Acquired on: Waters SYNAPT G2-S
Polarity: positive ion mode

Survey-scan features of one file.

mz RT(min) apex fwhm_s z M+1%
369.149 8.90 3.3e2 36 - -
233.076 8.98 3.4e2 25 - -
159.117 8.98 2.0e2 33 - -
551.354 9.04 2.0e3 12 - -
291.229 9.04 1.3e3 16 - -
383.183 9.04 1.2e3 20 - -
345.238 9.04 7.5e2 40 - -
321.241 9.04 6.0e2 61 - -
174.090 9.04 4.3e2 128 - -
194.122 9.04 3.4e2 23 - -
305.158 9.04 2.3e2 36 - -
331.224 9.11 4.7e3 15 - -
282.279 9.11 3.7e3 12 - -
375.250 9.11 3.3e3 15 - -
419.276 9.11 3.0e3 15 - -
463.302 9.11 3.0e3 15 - -
218.110 9.11 3.8e2 52 - -
443.135 9.11 2.4e2 48 - -
363.250 9.17 4.5e3 20 - -
311.219 9.17 2.1e3 17 - -
379.226 9.17 1.1e3 20 - -
399.158 9.17 5.2e2 17 - -
315.229 9.23 1.5e3 28 - -
399.213 9.23 1.2e3 15 - -
305.245 9.23 1.0e3 24 - -
307.223 9.23 4.8e2 40 - -
677.480 9.31 1.4e3 17 - -
557.094 9.31 1.0e3 40 - -
541.120 9.31 5.3e2 17 - -
453.284 9.31 5.1e2 24 - -
350.255 9.31 5.1e2 28 - -
339.157 9.31 4.8e2 57 - -
536.167 9.31 4.8e2 15 - -
319.225 9.31 3.8e2 48 - -
357.240 9.37 4.0e3 17 - -
473.345 9.37 2.3e3 17 - -
313.213 9.37 1.4e3 32 - -
558.094 9.37 7.9e2 17 - -
489.318 9.37 7.9e2 25 - -
501.246 9.37 6.2e2 20 - -
228.234 9.37 5.8e2 45 - -
261.146 9.37 3.8e2 45 - -
167.090 9.37 3.4e2 45 - -
329.193 9.37 3.1e2 28 - -
355.245 9.45 1.0e3 17 - -
622.469 9.45 9.2e2 20 - -
447.270 9.45 8.2e2 24 - -
152.023 9.45 6.4e2 110 - -
365.105 9.45 5.9e2 49 - -
430.388 9.45 5.6e2 133 - -
104.071 9.45 4.9e2 57 - -
134.071 9.45 4.6e2 33 - -
407.275 9.45 4.5e2 25 - -
242.847 9.45 4.2e2 49 - -
338.107 9.45 3.4e2 45 - -
327.230 9.51 4.1e3 15 - -
735.522 9.51 2.2e3 20 - -
114.067 9.51 2.0e3 118 - -
421.233 9.51 8.2e2 60 - -
443.219 9.51 6.4e2 20 - -
445.169 9.51 6.1e2 28 - -
664.515 9.51 5.9e2 32 - -
132.078 9.51 5.6e2 72 - -
319.260 9.51 4.2e2 24 - -
100.076 9.51 3.9e2 145 - -
287.101 9.51 3.9e2 60 - -
291.156 9.51 3.9e2 60 - -
302.144 9.51 3.4e2 32 - -
591.384 9.51 3.2e2 25 - -
312.218 9.51 3.1e2 37 - -
325.235 9.51 2.5e2 32 - -
139.124 9.51 2.4e2 45 - -
619.436 9.59 3.8e3 24 - -
371.256 9.59 2.0e3 15 - -
339.249 9.59 1.2e3 20 - -
427.303 9.59 1.2e3 28 - -
707.489 9.59 1.1e3 12 - -
373.232 9.59 8.2e2 33 - -
575.412 9.59 8.2e2 17 - -
137.071 9.59 6.7e2 150 - -
146.082 9.59 5.3e2 122 - -
164.931 9.59 5.2e2 122 - -
259.116 9.59 5.1e2 52 - -
665.520 9.59 5.0e2 28 - -
351.252 9.59 5.0e2 20 - -
333.152 9.59 4.7e2 122 - -
333.278 9.59 3.9e2 25 - -
533.222 9.59 3.4e2 20 - -
453.166 9.59 3.4e2 65 - -
235.130 9.59 3.3e2 73 - -
337.235 9.65 4.4e3 17 1 25
270.279 9.65 2.7e3 15 - -
531.386 9.65 1.8e3 12 - -
425.287 9.65 1.7e3 32 - -
282.278 9.65 1.2e3 20 - -
427.246 9.65 1.1e3 15 - -
138.056 9.65 9.0e2 53 - -
459.310 9.65 8.6e2 20 - -
216.837 9.65 8.3e2 130 - -
160.097 9.65 7.9e2 45 - -
338.342 9.65 5.4e2 60 - -
258.822 9.65 4.8e2 37 - -
270.979 9.65 4.5e2 20 - -
313.161 9.65 3.3e2 52 - -
132.988 9.65 3.0e2 69 - -
369.261 9.71 3.4e3 25 - -
166.084 9.71 3.0e3 125 - -
171.150 9.71 1.9e3 259 - -
200.863 9.71 1.8e3 85 - -
182.058 9.71 1.5e3 90 - -
481.313 9.71 9.4e2 25 - -
609.362 9.71 8.9e2 17 - -
207.111 9.71 7.6e2 242 - -
136.049 9.71 7.5e2 70 - -
320.864 9.71 6.1e2 93 - -
691.503 9.71 5.4e2 28 - -
229.156 9.71 4.6e2 90 - -
705.512 9.71 4.5e2 24 - -
335.255 9.71 3.9e2 24 - -
333.334 9.71 3.6e2 105 - -
128.954 9.71 3.0e2 25 - -
668.618 9.79 3.5e3 13 - -
482.311 9.79 2.9e3 28 - -
184.889 9.79 2.5e3 113 - -
250.178 9.79 1.9e3 17 - -
282.221 9.79 1.4e3 73 - -
224.030 9.79 8.0e2 133 - -
401.151 9.79 7.6e2 65 - -
329.228 9.79 5.8e2 90 - -
640.820 9.79 4.1e2 24 - -
436.856 9.79 4.0e2 40 - -
349.183 9.79 3.3e2 17 - -
299.110 9.79 3.2e2 35 - -
350.253 9.84 6.9e2 158 - -
471.328 9.84 6.8e2 20 - -
136.022 9.84 5.8e2 178 - -
162.113 9.84 4.9e2 98 - -
302.079 9.84 4.0e2 217 - -
421.145 9.84 3.8e2 28 - -
493.225 9.84 3.2e2 37 - -
331.227 9.84 3.1e2 41 - -
207.097 9.84 3.1e2 33 - -
501.375 9.92 4.1e3 17 - -
677.478 9.92 8.9e2 28 - -
398.241 9.92 6.6e2 137 - -
236.998 9.92 6.2e2 65 - -
545.271 9.92 4.7e2 17 - -
120.081 9.92 4.7e2 85 - -
399.249 9.92 3.9e2 85 - -
195.123 9.92 3.7e2 85 - -
488.872 9.92 2.9e2 25 - -
566.888 9.92 2.8e2 17 - -
413.323 9.98 4.4e3 17 - -
457.349 9.98 2.6e3 17 - -
385.271 9.98 1.3e3 20 - -
457.327 9.98 6.2e2 24 - -
303.104 9.98 4.5e2 88 - -
495.327 9.98 4.2e2 20 - -
201.110 9.98 3.9e2 70 - -
651.402 9.98 3.8e2 17 - -
185.889 9.98 3.8e2 40 - -
167.079 9.98 3.7e2 33 - -
598.833 9.98 2.8e2 37 - -
311.126 10.06 3.8e3 25 - -
279.094 10.06 2.3e3 117 - -
301.075 10.06 1.8e3 242 - -
327.100 10.06 1.8e3 20 - -
719.520 10.06 1.1e3 33 1 34
343.131 10.06 9.9e2 37 - -
176.119 10.06 6.9e2 126 - -
703.548 10.06 6.2e2 25 - -
465.320 10.06 6.1e2 25 - -
377.209 10.06 6.1e2 35 - -
359.106 10.06 5.7e2 25 - -
293.171 10.06 5.2e2 178 - -
347.131 10.06 4.7e2 189 - -
788.579 10.06 3.1e2 48 - -
684.201 10.06 3.1e2 32 - -
261.110 10.12 1.5e3 254 - -
466.318 10.12 1.3e3 15 - -
332.331 10.12 1.3e3 177 - -
236.168 10.12 8.5e2 105 - -
385.234 10.12 7.3e2 28 - -
239.089 10.12 6.2e2 271 - -
305.156 10.12 5.6e2 133 - -
257.099 10.12 4.2e2 57 - -
343.074 10.12 4.1e2 15 - -
284.332 10.12 3.7e2 77 - -
410.851 10.12 3.6e2 37 - -
803.652 10.12 3.5e2 50 - -
165.103 10.12 3.2e2 28 - -
284.295 10.18 3.1e3 15 - -
363.250 10.18 1.5e3 17 - -
255.120 10.18 4.6e2 77 - -
329.194 10.18 3.9e2 17 - -
471.370 10.18 3.8e2 28 - -
229.104 10.18 3.4e2 28 - -
175.123 10.18 3.1e2 20 - -
323.182 10.18 3.0e2 28 - -
515.390 10.26 2.7e3 24 - -
441.318 10.26 1.1e3 20 - -
647.469 10.26 1.0e3 12 - -
268.850 10.26 7.2e2 113 - -
326.380 10.26 7.1e2 33 - -
220.111 10.26 6.3e2 125 - -
289.125 10.26 6.1e2 156 - -
229.069 10.26 5.3e2 173 - -
226.159 10.26 4.9e2 72 - -
150.092 10.26 3.2e2 28 - -
577.246 10.26 3.1e2 70 - -
489.192 10.26 2.9e2 45 - -
383.313 10.32 5.0e3 17 - -
427.339 10.32 3.4e3 17 - -
471.363 10.32 2.7e3 17 - -
188.119 10.32 5.3e2 77 - -
135.093 10.32 3.9e2 113 - -
359.204 10.32 3.7e2 98 - -
299.182 10.32 3.6e2 41 - -
779.150 10.40 1.1e3 33 1 67
304.300 10.40 6.5e2 149 - -
252.876 10.40 6.0e2 113 - -
449.199 10.40 5.7e2 206 - -
771.607 10.40 5.4e2 40 - -
452.831 10.40 3.9e2 37 - -
273.094 10.45 1.8e3 234 - -
333.095 10.45 6.0e2 57 - -
373.218 10.45 5.4e2 161 - -
759.219 10.45 5.3e2 32 - -
633.324 10.45 5.0e2 20 - -
758.218 10.45 4.7e2 60 - -
352.809 10.45 4.5e2 57 - -
313.163 10.45 4.3e2 181 - -
750.781 10.45 4.1e2 37 - -
376.218 10.45 3.8e2 37 - -
339.157 10.45 3.3e2 81 - -
760.212 10.45 3.1e2 37 - -
524.358 10.53 2.9e3 24 - -
452.302 10.53 1.9e3 12 - -
162.103 10.53 8.8e2 201 - -
215.089 10.53 8.4e2 206 - -
787.583 10.53 5.9e2 60 - -
336.838 10.53 5.4e2 120 - -
401.142 10.53 5.3e2 41 - -
259.115 10.53 4.9e2 40 - -
180.113 10.53 3.9e2 77 - -
194.129 10.53 3.7e2 37 - -
343.172 10.53 3.6e2 77 - -
380.900 10.53 3.6e2 61 - -
705.129 10.53 2.7e2 37 - -
245.136 10.59 4.5e2 93 - -
279.193 10.59 3.6e2 57 - -
218.920 10.59 3.6e2 129 - -
168.114 10.59 2.9e2 28 - -
204.125 10.59 2.6e2 20 - -
309.205 10.59 2.6e2 48 - -
258.279 10.65 8.0e2 181 - -
495.307 10.65 4.2e2 41 - -
393.297 10.73 4.2e3 17 - -
409.270 10.73 1.4e3 13 - -
354.285 10.73 8.6e2 166 - -
255.121 10.73 5.9e2 113 - -
382.316 10.73 4.8e2 217 - -
734.806 10.73 4.6e2 60 - -
126.078 10.73 2.5e2 78 - -
215.126 10.79 4.0e3 246 - -
553.379 10.79 2.6e3 12 2 77
261.131 10.79 1.4e3 229 - -
550.902 10.79 9.7e2 12 - -
621.373 10.79 8.4e2 13 - -
261.146 10.79 3.6e2 28 - -
427.209 10.87 8.4e2 40 - -
718.834 10.93 7.8e2 157 - -
285.203 10.93 7.0e2 234 - -
333.094 10.93 6.1e2 144 - -
150.978 10.93 5.2e2 145 - -
598.841 10.93 4.3e2 28 - -
621.272 10.93 3.8e2 21 - -
282.278 10.93 2.8e2 41 - -
257.136 11.00 1.5e3 234 - -
331.209 11.00 8.8e2 96 - -
550.628 11.00 8.1e2 100 - -
537.354 11.00 6.9e2 12 - -
353.208 11.00 4.4e2 141 - -
443.185 11.00 4.3e2 28 - -
180.114 11.00 4.1e2 129 - -
120.082 11.00 3.4e2 48 - -
128.954 11.00 2.7e2 61 - -
166.135 11.00 2.3e2 33 - -
582.402 11.06 1.8e3 16 2 100
326.378 11.06 7.8e2 146 - -
150.103 11.06 7.4e2 161 - -
245.139 11.06 5.2e2 28 - -
421.147 11.06 5.2e2 177 - -
761.567 11.06 4.8e2 56 - -
308.208 11.06 4.0e2 43 - -
588.806 11.06 3.9e2 43 - -
241.177 11.06 3.7e2 150 - -
612.181 11.06 3.5e2 93 - -
338.108 11.06 3.2e2 20 - -
624.844 11.06 3.1e2 105 - -
342.271 11.06 2.6e2 28 - -
141.984 11.06 2.6e2 52 - -
457.271 11.12 5.0e3 23 1 29
201.074 11.12 1.4e3 239 - -
152.119 11.12 7.3e2 182 - -
333.091 11.12 5.5e2 41 - -
103.076 11.12 4.6e2 193 - -
682.802 11.12 4.2e2 65 - -
189.052 11.12 4.1e2 172 - -
577.245 11.12 3.7e2 69 - -
546.822 11.12 3.5e2 56 - -
133.077 11.12 3.3e2 186 - -
175.123 11.12 3.1e2 119 - -
172.112 11.12 2.9e2 20 - -
441.297 11.20 4.6e3 23 1 41
273.167 11.20 3.4e3 242 1 19
123.092 11.20 1.6e3 210 - -
634.876 11.20 5.7e2 169 - -
702.861 11.20 4.5e2 158 - -
572.832 11.20 4.5e2 63 - -
167.118 11.20 4.3e2 93 - -
792.767 11.20 3.5e2 72 - -
329.155 11.20 2.5e2 61 - -
530.849 11.26 6.9e2 45 - -
114.092 11.26 4.2e2 113 - -
190.134 11.26 3.3e2 73 - -
761.590 11.26 3.2e2 40 - -
141.102 11.26 3.2e2 32 - -
240.003 11.26 2.4e2 20 - -
240.233 11.26 2.3e2 36 - -
611.420 11.34 1.8e3 13 2 75
315.178 11.34 1.1e3 177 - -
582.859 11.34 9.4e2 60 - -
650.848 11.34 7.3e2 124 - -
666.822 11.34 6.5e2 85 - -
656.794 11.34 4.4e2 60 - -
163.124 11.34 4.2e2 156 - -
333.335 11.34 3.8e2 36 - -
422.883 11.34 2.8e2 63 - -
413.324 11.34 2.4e2 32 - -
692.833 11.34 2.4e2 51 - -
668.619 11.34 2.3e2 65 - -
608.941 11.40 1.0e3 28 - -
405.176 11.40 6.7e2 60 - -
289.155 11.40 6.6e2 28 - -
566.888 11.40 6.5e2 108 - -
149.083 11.40 4.8e2 242 - -
776.793 11.40 4.7e2 98 - -
770.847 11.40 3.6e2 93 - -
192.137 11.40 3.3e2 64 - -
257.100 11.40 3.3e2 20 - -
292.073 11.40 2.9e2 21 - -
443.334 11.40 2.1e2 41 - -
509.323 11.47 3.5e3 28 - -
733.543 11.47 1.4e3 23 - -
243.121 11.47 1.2e3 239 - -
158.097 11.47 1.0e3 234 - -
405.172 11.47 8.3e2 226 - -
118.066 11.47 3.4e2 65 - -
181.097 11.47 3.3e2 23 - -
455.311 11.47 3.2e2 23 - -
299.184 11.47 2.9e2 36 - -
249.049 11.47 2.6e2 35 - -
165.047 11.47 2.4e2 25 - -
317.120 11.53 2.2e3 242 1 19
135.004 11.53 9.3e2 48 - -
498.900 11.53 6.7e2 65 - -
750.782 11.53 4.8e2 69 - -
354.894 11.53 3.6e2 40 - -
124.924 11.53 3.2e2 93 - -
663.459 11.53 3.1e2 40 - -
642.815 11.53 3.0e2 60 - -
190.109 11.53 2.8e2 36 - -
469.383 11.59 1.6e3 20 - -
367.152 11.59 1.4e3 25 1 20
199.181 11.59 1.1e3 262 - -
233.078 11.59 8.9e2 242 - -
179.119 11.59 3.3e2 28 - -
268.854 11.59 3.0e2 25 - -
153.066 11.59 2.6e2 53 - -
376.257 11.59 1.8e2 23 - -
677.440 11.67 1.5e3 25 - -
279.192 11.67 4.9e2 32 - -
134.097 11.67 3.8e2 101 - -
190.135 11.67 3.6e2 35 - -
631.112 11.67 2.8e2 33 - -
345.188 11.67 2.7e2 35 - -
122.073 11.67 2.2e2 41 - -
640.442 11.73 1.3e3 16 - -
164.119 11.73 6.1e2 190 - -
471.237 11.73 5.5e2 32 - -
533.220 11.73 4.6e2 124 - -
120.081 11.73 3.7e2 73 - -
151.098 11.73 3.5e2 56 - -
489.197 11.73 3.4e2 96 - -
557.093 11.73 3.2e2 76 - -
556.861 11.73 2.4e2 45 - -
182.131 11.73 2.0e2 20 - -
122.097 11.81 1.6e3 234 - -
111.092 11.81 1.0e3 145 - -
